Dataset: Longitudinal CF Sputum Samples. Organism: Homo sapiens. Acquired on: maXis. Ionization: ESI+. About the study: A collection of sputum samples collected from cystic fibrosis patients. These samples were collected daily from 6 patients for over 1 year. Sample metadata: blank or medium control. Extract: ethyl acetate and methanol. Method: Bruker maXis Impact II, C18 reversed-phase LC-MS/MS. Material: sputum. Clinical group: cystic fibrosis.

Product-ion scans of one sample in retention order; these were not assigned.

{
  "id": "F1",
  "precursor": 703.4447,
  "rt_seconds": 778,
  "peak_mz": [685.4355, 607.3898, 686.4357, 495.2611, 551.3237, 701.4072, 663.4562, 339.2874, 687.4430, 608.3893, 664.4590, 495.3593, 340.2955, 563.5512, 184.0736, 308.2918, 191.0326, 163.1502, 686.7183, 392.3006, 561.5126, 417.2401],
  "int": [100, 66, 51, 47, 47, 46, 38, 19, 14, 10, 8, 6, 6, 5, 5, 5, 5, 4, 4, 4, 4, 4]
}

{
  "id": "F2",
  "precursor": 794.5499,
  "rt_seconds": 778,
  "peak_mz": [663.4523, 607.3952, 664.4581, 551.3322, 791.5302, 132.1036, 608.3841, 495.2701, 552.3240, 790.5326, 146.9846, 134.1191, 737.5526, 605.5491, 606.5433, 440.1973, 133.0865, 665.4565, 130.1637, 663.5512, 129.1069, 609.3942],
  "int": [100, 39, 37, 29, 27, 21, 21, 20, 19, 18, 17, 15, 15, 15, 13, 12, 11, 10, 9, 9, 9, 8]
}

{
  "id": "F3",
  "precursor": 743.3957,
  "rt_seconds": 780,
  "peak_mz": [605.5520, 606.5555, 685.4326, 686.4435, 184.0764, 83.0627, 109.1029, 339.2870, 247.2421, 82.9487, 152.1477, 577.5237, 607.4045, 531.5112, 95.0884, 551.3247, 337.2719, 683.5140, 265.2573, 93.0724, 139.1099, 482.3515],
  "int": [100, 35, 30, 16, 12, 11, 8, 6, 6, 6, 6, 6, 5, 5, 5, 5, 5, 5, 5, 4, 4, 4]
}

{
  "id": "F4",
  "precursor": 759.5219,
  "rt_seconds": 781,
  "peak_mz": [101.0730, 97.0787, 552.3314, 184.0762, 495.2751, 551.3322, 664.4408, 339.2894, 607.3914, 98.0758, 100.1153, 663.4509, 608.3885, 94.0717, 99.0694, 757.0572, 664.4760, 415.2437, 99.1022, 307.0957, 755.3674, 121.1013],
  "int": [100, 23, 13, 11, 10, 8, 8, 8, 8, 8, 8, 7, 6, 5, 5, 5, 4, 4, 4, 4, 4, 4]
}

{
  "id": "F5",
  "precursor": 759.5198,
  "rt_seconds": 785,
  "peak_mz": [101.0736, 97.0777, 100.1141, 607.4011, 663.4681, 98.0757, 184.0741, 339.2905, 664.4525, 757.3824, 577.5116, 110.1054, 363.2871, 714.5593, 121.1085, 365.2982, 294.3108, 551.3116, 521.3998, 495.2707, 178.1112, 95.0665],
  "int": [100, 19, 17, 14, 12, 11, 9, 8, 6, 6, 6, 5, 5, 5, 5, 5, 5, 5, 5, 4, 4, 4]
}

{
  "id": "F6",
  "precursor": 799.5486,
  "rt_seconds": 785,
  "peak_mz": [184.0750, 136.0910, 137.1104, 797.6210, 139.0845, 759.5340, 738.5436, 185.0796, 591.5773, 796.6077, 737.5508, 613.5496, 146.9838, 164.0121, 138.0990, 140.0833, 659.5880, 655.5735, 661.5557, 660.5991, 795.5390, 425.0837],
  "int": [100, 30, 21, 18, 15, 14, 11, 10, 10, 10, 10, 9, 9, 8, 8, 7, 7, 7, 7, 6, 6, 6]
}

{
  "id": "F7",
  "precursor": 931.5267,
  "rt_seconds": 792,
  "peak_mz": [931.5244, 286.9914, 184.0729, 287.9967, 869.6311, 254.1751, 871.6609, 928.7110, 629.5711, 686.4208, 791.5831, 769.4911, 340.1849, 329.8971, 489.8784, 796.6541, 328.0194, 653.5461, 656.5605, 792.4882, 405.3286, 336.9264],
  "int": [100, 34, 11, 7, 6, 5, 5, 4, 4, 4, 3, 3, 3, 3, 3, 3, 3, 3, 3, 3, 3, 3]
}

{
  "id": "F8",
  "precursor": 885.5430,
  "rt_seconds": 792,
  "peak_mz": [283.0184, 627.5284, 885.5443, 184.0732, 341.3047, 628.5311, 604.5287, 605.5431, 629.5424, 603.5343, 606.5605, 301.0276, 284.0237, 883.7153, 882.5157, 881.7117, 625.5134, 883.5003, 882.7150, 630.5592, 342.3150, 203.1825],
  "int": [100, 34, 31, 31, 19, 17, 11, 10, 8, 8, 6, 5, 5, 5, 5, 5, 5, 4, 4, 4, 4, 4]
}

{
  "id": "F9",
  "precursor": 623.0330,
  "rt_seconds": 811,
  "peak_mz": [623.0280, 540.0021, 395.9635, 331.9562, 351.9598, 224.9571, 396.0241, 492.7091, 506.0069, 300.8069, 341.9685, 540.9986, 328.9521, 371.9579, 214.9293, 457.9836, 371.8285, 207.9908, 578.8629, 240.1014, 255.9385, 605.9614],
  "int": [100, 97, 31, 30, 28, 27, 25, 24, 24, 23, 22, 22, 22, 21, 21, 18, 18, 18, 18, 17, 17, 17]
}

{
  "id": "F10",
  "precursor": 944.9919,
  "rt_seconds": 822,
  "peak_mz": [945.0047, 359.1682, 752.2576, 697.2789, 704.2194, 770.1988, 703.0093, 739.5586, 805.7432, 696.7023, 785.1377, 412.9128, 282.1360, 455.1226, 672.5842, 775.6466, 871.7949, 660.7124, 859.3155, 148.0009, 281.1545, 689.7721],
  "int": [100, 60, 49, 48, 45, 43, 42, 42, 41, 40, 39, 37, 33, 33, 32, 30, 30, 29, 27, 26, 25, 25]
}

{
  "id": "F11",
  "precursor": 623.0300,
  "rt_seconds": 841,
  "peak_mz": [623.0308, 540.0023, 413.9801, 351.9619, 455.9770, 475.9871, 558.0203, 289.9417, 541.0126, 393.9772, 415.9688, 290.9254, 248.9838, 331.9534, 208.9662, 383.7986, 323.9878, 311.0030, 311.9475, 122.9940, 395.9607, 416.0168],
  "int": [100, 85, 36, 29, 24, 22, 21, 20, 19, 19, 19, 15, 12, 11, 11, 10, 9, 9, 9, 9, 8, 8]
}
